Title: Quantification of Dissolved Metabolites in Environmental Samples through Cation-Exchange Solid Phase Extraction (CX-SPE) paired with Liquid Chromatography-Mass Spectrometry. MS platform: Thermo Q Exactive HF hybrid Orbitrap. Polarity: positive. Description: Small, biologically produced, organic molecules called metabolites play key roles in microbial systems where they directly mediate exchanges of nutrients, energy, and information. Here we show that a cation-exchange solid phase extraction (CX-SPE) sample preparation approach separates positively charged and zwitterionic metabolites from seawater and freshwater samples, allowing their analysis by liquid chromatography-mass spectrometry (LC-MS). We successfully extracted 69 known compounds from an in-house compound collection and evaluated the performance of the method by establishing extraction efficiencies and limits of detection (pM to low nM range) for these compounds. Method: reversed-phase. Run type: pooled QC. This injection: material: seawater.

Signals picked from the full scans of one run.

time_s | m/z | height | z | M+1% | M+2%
463 | 303.589 | 1.5e5 | - | - | -
463 | 463.151 | 1.4e5 | - | - | -
463 | 503.092 | 1.4e5 | - | - | -
463 | 91.055 | 1.3e5 | - | - | -
463 | 458.128 | 1.3e5 | - | - | -
463 | 295.601 | 1.2e5 | - | - | -
463 | 341.016 | 1.0e5 | - | - | -
463 | 332.117 | 9.7e4 | - | - | -
463 | 283.095 | 9.6e4 | - | - | -
463 | 569.141 | 8.9e4 | - | - | -
463 | 124.040 | 8.0e4 | - | - | -
463 | 724.207 | 5.9e5 | 1 | 42 | -
463 | 345.086 | 4.0e5 | - | - | -
463 | 341.615 | 3.8e5 | - | - | -
463 | 281.078 | 3.5e5 | - | - | -
463 | 119.062 | 3.1e5 | - | - | -
463 | 159.011 | 2.9e5 | - | - | -
463 | 367.106 | 2.8e5 | 2 | 36 | -
463 | 348.609 | 2.5e5 | 2 | 43 | -
463 | 159.026 | 2.3e5 | - | - | -
463 | 515.146 | 2.2e5 | - | - | -
463 | 560.673 | 2.1e5 | 2 | 64 | -
463 | 497.136 | 2.1e5 | - | - | -
463 | 213.857 | 1.9e5 | - | - | -
463 | 376.126 | 1.7e5 | - | - | -
463 | 91.042 | 1.7e5 | - | - | -
463 | 288.070 | 1.3e5 | - | - | -
463 | 167.994 | 1.3e5 | - | - | -
463 | 293.168 | 1.0e5 | - | - | -
463 | 468.158 | 9.8e4 | - | - | -
463 | 253.086 | 9.2e4 | - | - | -
463 | 91.030 | 7.7e4 | - | - | -
463 | 369.101 | 5.5e5 | 2 | 38 | -
463 | 255.116 | 4.8e5 | - | - | -
463 | 714.178 | 4.7e5 | 1 | 43 | -
463 | 222.504 | 4.6e5 | - | - | -
463 | 213.277 | 3.8e5 | - | - | -
463 | 455.129 | 3.4e5 | 2 | 62 | -
463 | 501.095 | 2.9e5 | - | - | -
463 | 254.574 | 2.9e5 | - | - | -
463 | 319.087 | 2.7e5 | - | - | -
463 | 373.099 | 2.5e5 | - | - | -
463 | 261.563 | 2.3e5 | - | - | -
463 | 511.626 | 2.0e5 | - | - | -
463 | 474.645 | 1.9e5 | - | - | -
463 | 382.043 | 1.8e5 | - | - | -
463 | 450.152 | 1.7e5 | - | - | -
463 | 198.046 | 1.7e5 | - | - | -
463 | 526.145 | 1.4e5 | - | - | -
463 | 255.101 | 1.4e5 | - | - | -
463 | 254.579 | 1.4e5 | - | - | -
463 | 271.096 | 1.3e5 | - | - | -
463 | 357.079 | 1.3e5 | - | - | -
463 | 267.103 | 1.1e5 | - | - | -
463 | 369.123 | 1.1e5 | - | - | -
463 | 356.611 | 1.0e5 | - | - | -
463 | 147.035 | 1.0e5 | - | - | -
463 | 554.099 | 9.7e4 | - | - | -
463 | 466.056 | 8.9e4 | - | - | -
463 | 343.013 | 8.5e4 | - | - | -
463 | 392.635 | 7.9e4 | - | - | -
463 | 332.615 | 7.4e4 | - | - | -
464 | 182.027 | 6.1e5 | 1 | 11 | -
464 | 466.659 | 6.1e5 | 2 | 50 | -
464 | 353.127 | 4.5e5 | - | - | -
464 | 343.090 | 3.6e5 | - | - | -
464 | 233.063 | 3.5e5 | - | - | -
464 | 372.101 | 3.0e5 | 2 | 32 | -
464 | 371.085 | 3.0e5 | - | - | -
464 | 212.074 | 2.9e5 | - | - | -
464 | 237.091 | 2.8e5 | - | - | -
464 | 354.033 | 2.7e5 | - | - | -
464 | 331.615 | 2.6e5 | - | - | -
464 | 287.071 | 2.5e5 | 2 | 42 | -
464 | 284.074 | 2.3e5 | - | - | -
464 | 214.321 | 2.2e5 | - | - | -
464 | 356.092 | 2.1e5 | - | - | -
464 | 555.696 | 2.1e5 | 2 | 62 | -
464 | 374.098 | 1.8e5 | - | - | -
464 | 217.561 | 1.7e5 | - | - | -
464 | 343.061 | 1.7e5 | - | - | -
464 | 170.027 | 1.6e5 | - | - | -
464 | 200.038 | 1.6e5 | - | - | -
464 | 252.045 | 1.6e5 | - | - | -
464 | 296.038 | 1.4e5 | - | - | -
464 | 237.075 | 1.4e5 | - | - | -
464 | 209.578 | 1.4e5 | - | - | -
464 | 218.559 | 1.4e5 | - | - | -
464 | 325.080 | 1.2e5 | - | - | -
464 | 202.043 | 1.1e5 | - | - | -
464 | 458.670 | 8.3e4 | - | - | -
464 | 405.085 | 8.0e4 | - | - | -
464 | 197.548 | 6.7e4 | - | - | -
464 | 448.643 | 5.1e5 | 2 | 39 | -
464 | 283.073 | 4.7e5 | - | - | -
464 | 453.627 | 4.3e5 | - | - | -
464 | 341.600 | 3.4e5 | - | - | -
464 | 323.091 | 2.0e5 | - | - | -
464 | 283.079 | 1.6e5 | - | - | -
464 | 142.000 | 1.6e5 | - | - | -
